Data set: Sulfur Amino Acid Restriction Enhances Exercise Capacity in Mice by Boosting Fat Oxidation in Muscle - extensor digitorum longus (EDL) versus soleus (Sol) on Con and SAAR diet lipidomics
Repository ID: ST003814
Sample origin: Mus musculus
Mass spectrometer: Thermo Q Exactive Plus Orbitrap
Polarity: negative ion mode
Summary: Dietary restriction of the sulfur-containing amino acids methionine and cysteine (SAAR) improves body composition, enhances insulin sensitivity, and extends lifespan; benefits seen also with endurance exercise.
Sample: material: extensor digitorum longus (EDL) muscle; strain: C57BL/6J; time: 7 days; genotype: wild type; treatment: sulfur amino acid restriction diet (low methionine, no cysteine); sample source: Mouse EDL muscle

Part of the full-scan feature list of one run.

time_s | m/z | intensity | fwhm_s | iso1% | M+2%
721 | 523.473 | 5.1e5 | 12 | - | -
721 | 815.506 | 4.9e5 | 6 | - | -
721 | 349.273 | 4.6e5 | 10 | - | -
721 | 451.251 | 4.3e5 | 8 | - | -
721 | 659.453 | 2.7e5 | 15 | - | -
721 | 609.583 | 2.4e5 | 12 | - | -
722 | 482.364 | 1.0e6 | 8 | 33 | -
722 | 977.773 | 9.9e5 | 12 | 66 | 22
722 | 455.146 | 9.5e5 | 12 | - | -
722 | 388.273 | 9.4e5 | 10 | - | -
722 | 613.539 | 9.3e5 | 7 | - | -
722 | 565.520 | 8.0e5 | 8 | - | -
722 | 741.664 | 6.4e5 | 14 | - | -
722 | 337.205 | 5.8e5 | 6 | - | -
722 | 283.719 | 5.1e5 | 11 | - | -
722 | 960.562 | 2.6e5 | 10 | - | -
722 | 695.580 | 1.9e5 | 12 | - | -
722 | 215.093 | 1.9e5 | 11 | - | -
722 | 257.104 | 1.8e5 | 14 | - | -
722 | 579.498 | 1.5e5 | 15 | - | -
724 | 512.244 | 8.7e5 | 11 | - | -
724 | 653.536 | 8.5e5 | 4 | - | -
724 | 282.808 | 7.8e5 | 8 | - | -
724 | 460.145 | 7.7e5 | 14 | - | -
724 | 321.210 | 7.2e5 | 8 | - | -
724 | 381.242 | 7.1e5 | 14 | - | -
724 | 250.054 | 5.8e5 | 8 | - | -
724 | 739.406 | 4.9e5 | 8 | 45 | -
724 | 621.547 | 4.8e5 | 8 | - | -
724 | 787.657 | 4.7e5 | 10 | - | -
724 | 309.102 | 4.7e5 | 12 | - | -
724 | 381.230 | 2.7e5 | 17 | - | -
724 | 567.958 | 2.6e5 | 7 | - | -
724 | 443.352 | 2.1e5 | 12 | - | -
724 | 981.550 | 1.7e5 | 14 | - | -
724 | 605.550 | 1.4e5 | 17 | - | -
725 | 445.109 | 8.0e5 | 10 | - | -
725 | 383.317 | 7.1e5 | 7 | - | -
725 | 477.431 | 6.5e5 | 12 | - | -
725 | 242.176 | 5.1e5 | 10 | - | -
